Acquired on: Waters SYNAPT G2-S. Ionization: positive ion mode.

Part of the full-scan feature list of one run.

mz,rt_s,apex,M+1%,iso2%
214.912,100,4.3e2,-,-
136.924,100,3.7e2,-,-
134.935,100,3.6e2,-,-
170.971,101,3.4e2,-,-
145.042,101,3.9e2,-,-
161.005,102,2.6e2,-,-
85.020,102,5.6e2,-,-
84.952,102,5.0e2,-,-
295.086,103,4.1e2,-,-
281.096,103,2.8e2,-,-
96.953,104,6.1e2,-,-
191.137,104,5.3e2,-,-
202.175,104,3.6e2,-,-
140.994,104,2.3e2,-,-
293.106,105,2.8e2,-,-
72.930,105,5.6e2,-,-
230.885,106,4.8e2,-,-
192.153,106,2.5e2,-,-
136.914,106,2.3e2,-,-
413.270,107,2.7e2,-,-
149.016,107,2.3e2,-,-
194.111,108,2.9e2,-,-
246.858,108,2.4e2,-,-
192.935,108,3.1e2,-,-
199.176,108,2.8e2,-,-
140.960,108,2.6e2,-,-
191.935,108,4.1e2,-,-
139.981,108,2.9e2,-,-
156.035,108,2.6e2,-,-
161.090,108,2.8e2,-,-
137.981,109,4.6e2,-,-
195.906,109,2.4e2,-,-
214.915,109,2.9e2,-,-
173.073,110,2.3e2,-,-
104.001,110,3.9e2,-,-
295.086,110,3.7e2,-,-
183.107,110,3.3e2,-,-
230.887,110,2.9e2,-,-
136.914,110,2.5e2,-,-
191.136,111,3.3e2,-,-
194.114,111,2.6e2,-,-
149.017,111,2.9e2,-,-
219.053,111,2.5e2,-,-
218.862,112,2.5e2,-,-
192.153,112,2.4e2,-,-
139.980,112,2.5e2,-,-
192.933,113,2.5e2,-,-
246.859,113,3.5e2,-,-
230.885,114,3.4e2,-,-
191.137,114,4.1e2,-,-
136.924,114,3.4e2,-,-
183.107,114,3.1e2,-,-
201.881,115,2.3e2,-,-
140.994,116,2.3e2,-,-
127.971,116,2.4e2,-,-
139.981,117,2.9e2,-,-
137.956,117,2.8e2,-,-
293.106,117,2.6e2,-,-
413.270,117,2.5e2,-,-
214.915,117,2.4e2,-,-
192.153,117,2.8e2,-,-
192.934,118,3.5e2,-,-
161.089,118,2.5e2,-,-
191.935,119,4.5e2,-,-
177.121,119,3.4e2,-,-
214.912,119,3.7e2,-,-
200.140,120,2.5e2,-,-
295.087,122,5.9e2,-,-
104.001,122,4.5e2,-,-
84.952,123,4.1e2,-,-
139.980,123,2.8e2,-,-
219.053,123,2.8e2,-,-
284.236,125,2.7e2,-,-
114.959,125,2.4e2,-,-
214.910,125,3.4e2,-,-
118.078,125,3.0e2,-,-
293.107,125,2.4e2,-,-
193.923,125,3.3e2,-,-
183.107,127,3.4e2,-,-
230.887,127,2.8e2,-,-
98.953,127,4.5e2,-,-
199.175,127,2.9e2,-,-
139.981,128,2.8e2,-,-
200.140,128,3.0e2,-,-
246.857,129,2.6e2,-,-
149.016,129,3.1e2,-,-
197.123,130,2.7e2,-,-
183.107,130,2.5e2,-,-
193.924,131,3.6e2,-,-
191.935,132,3.9e2,-,-
134.934,133,3.7e2,-,-
171.142,133,4.9e2,-,-
214.911,133,4.7e2,-,-
96.953,134,4.4e2,-,-
262.857,134,2.9e2,-,-
170.971,134,3.0e2,-,-
219.052,134,2.8e2,-,-
295.086,135,3.3e2,-,-
194.111,135,3.1e2,-,-
162.106,137,5.3e2,-,-
156.035,137,3.0e2,-,-
122.052,137,2.4e2,-,-
191.136,139,5.8e2,-,-
200.139,139,4.2e2,-,-
284.293,139,2.3e2,-,-
295.086,140,3.2e2,-,-
84.951,140,4.2e2,-,-
413.267,141,2.4e2,-,-
199.175,141,3.5e2,-,-
191.137,141,3.4e2,-,-
284.234,141,3.2e2,-,-
191.935,142,4.6e2,-,-
295.091,142,2.5e2,-,-
193.924,143,3.6e2,-,-
413.268,145,3.0e2,-,-
192.932,145,2.4e2,-,-
186.893,145,2.5e2,-,-
137.980,146,2.4e2,-,-
230.884,146,4.7e2,-,-
122.052,146,2.4e2,-,-
137.957,147,2.8e2,-,-
295.085,147,2.6e2,-,-
191.934,148,4.3e2,-,-
98.953,148,4.2e2,-,-
214.911,148,3.2e2,-,-
170.971,148,2.9e2,-,-
171.143,148,3.3e2,-,-
162.107,149,3.6e2,-,-
281.097,149,2.4e2,-,-
194.114,150,2.6e2,-,-
295.087,150,3.5e2,-,-
230.886,151,3.4e2,-,-
413.270,151,2.8e2,-,-
136.924,152,4.8e2,-,-
134.934,152,2.4e2,-,-
84.951,152,4.0e2,-,-
104.001,153,3.5e2,-,-
214.915,153,2.8e2,-,-
191.936,154,3.2e2,-,-
156.036,154,2.4e2,-,-
301.073,154,6.1e2,-,-
192.154,154,2.6e2,-,-
127.972,154,2.4e2,-,-
96.953,154,3.7e2,-,-
162.106,154,3.4e2,-,-
317.048,154,4.2e2,-,-
139.980,157,2.5e2,-,-
126.980,158,2.3e2,-,-
293.102,158,3.0e2,-,-
149.016,158,2.6e2,-,-
413.270,158,2.3e2,-,-
183.107,158,3.2e2,-,-
171.142,159,3.2e2,-,-
173.072,160,2.8e2,-,-
162.105,160,2.8e2,-,-
84.951,161,4.2e2,-,-
284.235,161,2.9e2,-,-
177.121,161,2.7e2,-,-
230.885,161,4.0e2,-,-
154.974,161,2.4e2,-,-
193.924,162,3.1e2,-,-
171.143,163,3.1e2,-,-
134.935,163,2.9e2,-,-
137.980,164,2.6e2,-,-
183.106,164,2.9e2,-,-
102.120,164,2.3e2,-,-
191.934,164,4.0e2,-,-
295.090,165,2.7e2,-,-
173.072,165,3.1e2,-,-
192.154,165,3.2e2,-,-
104.001,166,2.8e2,-,-
156.034,166,3.2e2,-,-
193.925,167,3.9e2,-,-
162.106,167,3.7e2,-,-
139.980,167,3.1e2,-,-
170.971,167,2.8e2,-,-
122.051,168,2.9e2,-,-
140.994,168,2.7e2,-,-
98.953,169,3.3e2,-,-
194.111,169,3.2e2,-,-
84.951,169,4.7e2,-,-
137.956,169,2.5e2,-,-
214.913,169,2.4e2,-,-
200.139,170,2.3e2,-,-
193.926,171,2.4e2,-,-
293.105,171,2.5e2,-,-
295.086,171,4.1e2,-,-
317.049,171,2.3e2,-,-
136.924,171,4.0e2,-,-
170.973,171,2.3e2,-,-
139.981,172,2.7e2,-,-
191.137,174,5.4e2,-,-
122.052,174,2.5e2,-,-
284.292,174,2.4e2,-,-
140.994,174,2.3e2,-,-
162.105,174,4.1e2,-,-
104.000,174,3.5e2,-,-
131.923,175,2.5e2,-,-
230.883,175,2.9e2,-,-
413.269,175,2.7e2,-,-
281.099,176,4.0e2,-,-
192.936,176,2.3e2,-,-
293.108,177,3.2e2,-,-
193.925,177,2.5e2,-,-
171.142,177,3.7e2,-,-
281.098,178,2.4e2,-,-
156.035,178,3.4e2,-,-
154.976,178,2.6e2,-,-
118.079,178,2.5e2,-,-
219.054,179,2.5e2,-,-
281.096,179,2.5e2,-,-
156.036,179,2.6e2,-,-
413.274,180,2.4e2,-,-
162.105,180,2.8e2,-,-
170.971,180,2.7e2,-,-
295.086,180,3.6e2,-,-
293.106,181,3.1e2,-,-
156.034,181,2.9e2,-,-
191.137,181,3.4e2,-,-
214.911,183,4.2e2,-,-
98.953,183,3.3e2,-,-
173.073,183,2.6e2,-,-
104.000,183,2.6e2,-,-
192.152,183,2.4e2,-,-
162.105,184,3.1e2,-,-
104.001,185,2.6e2,-,-
122.053,185,2.6e2,-,-
116.968,186,2.5e2,-,-
161.088,186,2.3e2,-,-
104.001,187,3.3e2,-,-
284.234,187,3.3e2,-,-
183.107,187,2.7e2,-,-
137.979,188,2.9e2,-,-
156.034,189,2.6e2,-,-
126.979,189,2.5e2,-,-
295.086,189,3.5e2,-,-
193.924,189,4.5e2,-,-
230.885,189,4.1e2,-,-
137.957,191,2.3e2,-,-
96.953,191,5.1e2,-,-
84.952,191,4.0e2,-,-
170.970,191,3.3e2,-,-
214.912,192,3.5e2,-,-
293.106,192,2.4e2,-,-
191.136,192,5.5e2,-,-
191.936,192,3.9e2,-,-
317.047,193,3.0e2,-,-
191.934,194,3.6e2,-,-
194.111,195,3.9e2,-,-
413.269,196,3.0e2,-,-
156.035,196,3.3e2,-,-
149.016,196,3.0e2,-,-
293.108,197,3.6e2,-,-
183.106,197,3.2e2,-,-
230.885,197,3.2e2,-,-
191.935,198,2.9e2,-,-
112.963,198,2.5e2,-,-
183.106,199,3.8e2,-,-
105.026,199,2.3e2,-,-
84.953,200,3.5e2,-,-
413.270,200,2.7e2,-,-
194.111,200,3.6e2,-,-
173.072,201,3.1e2,-,-
230.887,201,2.9e2,-,-
98.953,201,3.4e2,-,-
295.085,202,3.1e2,-,-
137.956,202,2.5e2,-,-
194.112,203,4.4e2,-,-
214.912,204,4.3e2,-,-
191.935,204,4.2e2,-,-
193.923,204,4.2e2,-,-
171.143,204,4.5e2,-,-
197.123,204,2.8e2,-,-
84.952,204,4.2e2,-,-
102.120,205,2.5e2,-,-
413.269,205,2.4e2,-,-
429.248,205,2.5e2,-,-
293.107,205,4.1e2,-,-
98.953,208,3.0e2,-,-
141.951,209,5.7e2,-,-
230.886,209,4.5e2,-,-
171.144,210,3.5e2,-,-
293.105,210,2.6e2,-,-
214.914,211,3.5e2,-,-
139.980,211,2.9e2,-,-
295.086,211,3.2e2,-,-
194.112,212,3.3e2,-,-
96.953,212,4.2e2,-,-
84.951,213,4.0e2,-,-
219.053,213,2.3e2,-,-
413.270,214,3.1e2,-,-
284.234,214,2.8e2,-,-
214.913,214,3.2e2,-,-
230.885,215,3.1e2,-,-
191.139,215,3.0e2,-,-
170.972,216,2.7e2,-,-
199.174,216,2.7e2,-,-
191.135,216,2.9e2,-,-
295.084,216,3.6e2,-,-
104.001,216,3.3e2,-,-
219.051,216,2.6e2,-,-
156.035,217,2.9e2,-,-
413.272,217,2.7e2,34,-
118.079,217,2.4e2,-,-
214.911,217,3.8e2,-,-
183.106,218,3.0e2,-,-
102.120,218,2.4e2,-,-
295.087,219,4.5e2,-,-
246.857,219,2.4e2,-,-
191.137,220,4.4e2,-,-
173.072,220,3.6e2,-,-
191.934,221,2.5e2,-,-
192.933,221,2.3e2,-,-
284.234,221,2.4e2,-,-
136.924,222,3.6e2,-,-
230.885,222,2.9e2,-,-
183.106,222,2.9e2,-,-
149.016,223,2.8e2,-,-
161.089,223,2.8e2,-,-
156.036,223,3.0e2,-,-
214.912,223,3.8e2,-,-
200.139,226,3.3e2,-,-
161.005,227,2.4e2,-,-
199.173,228,2.8e2,-,-
192.153,228,2.4e2,-,-
84.951,229,5.0e2,-,-
214.908,229,3.1e2,-,-
219.051,229,2.5e2,-,-
116.967,229,2.6e2,-,-
183.107,231,3.2e2,-,-
193.924,231,4.0e2,-,-
126.979,232,3.0e2,-,-
179.058,232,2.3e2,-,-
96.953,232,5.8e2,-,-
161.004,232,2.3e2,-,-
317.047,233,2.4e2,-,-
173.072,233,2.7e2,-,-
170.970,233,2.5e2,-,-
197.122,233,3.2e2,-,-
293.106,234,2.7e2,-,-
104.001,234,2.3e2,-,-
161.090,234,3.2e2,-,-
281.097,234,2.8e2,-,-
171.143,235,4.4e2,-,-
136.924,235,3.8e2,-,-
134.934,235,2.4e2,-,-
413.272,235,3.3e2,-,-
230.886,236,3.6e2,-,-
104.001,236,2.8e2,-,-
295.087,236,3.1e2,-,-
161.090,237,2.4e2,-,-
246.859,238,2.5e2,-,-
214.913,238,4.1e2,-,-
200.140,238,2.8e2,-,-
200.140,240,2.8e2,-,-
161.088,240,2.4e2,-,-
219.051,242,2.6e2,-,-
141.951,242,5.6e2,-,-
171.143,242,3.5e2,-,-
105.026,243,3.0e2,-,-
149.016,245,2.6e2,-,-
96.953,245,5.9e2,-,-
284.236,246,2.3e2,-,-
317.048,246,2.3e2,-,-
183.107,246,2.8e2,-,-
156.035,246,2.6e2,-,-
193.924,246,3.4e2,-,-
98.953,246,4.3e2,-,-
104.000,247,3.3e2,-,-
293.107,248,3.4e2,-,-
295.087,248,3.7e2,-,-
191.135,249,2.8e2,-,-
200.140,250,2.4e2,-,-
413.268,250,3.3e2,-,-
137.979,250,2.6e2,-,-
230.886,251,4.6e2,-,-
136.914,251,2.8e2,-,-
193.925,251,3.3e2,-,-
217.100,251,2.4e2,-,-
284.234,251,2.4e2,-,-
214.911,251,3.8e2,-,-
171.143,252,3.0e2,-,-
197.122,252,2.4e2,-,-
137.957,253,2.6e2,-,-
191.137,253,5.1e2,-,-
194.111,253,4.8e2,-,-
151.915,253,2.6e2,-,-
131.922,253,2.9e2,-,-
317.049,253,2.6e2,-,-
127.971,254,2.4e2,-,-
193.924,255,3.3e2,-,-
191.934,255,2.9e2,-,-
136.924,256,3.5e2,-,-
192.153,256,2.3e2,-,-
217.098,256,3.4e2,-,-
295.083,256,2.4e2,-,-
284.235,256,3.0e2,-,-
84.952,257,4.9e2,-,-
230.885,257,3.9e2,-,-
193.924,258,3.4e2,-,-
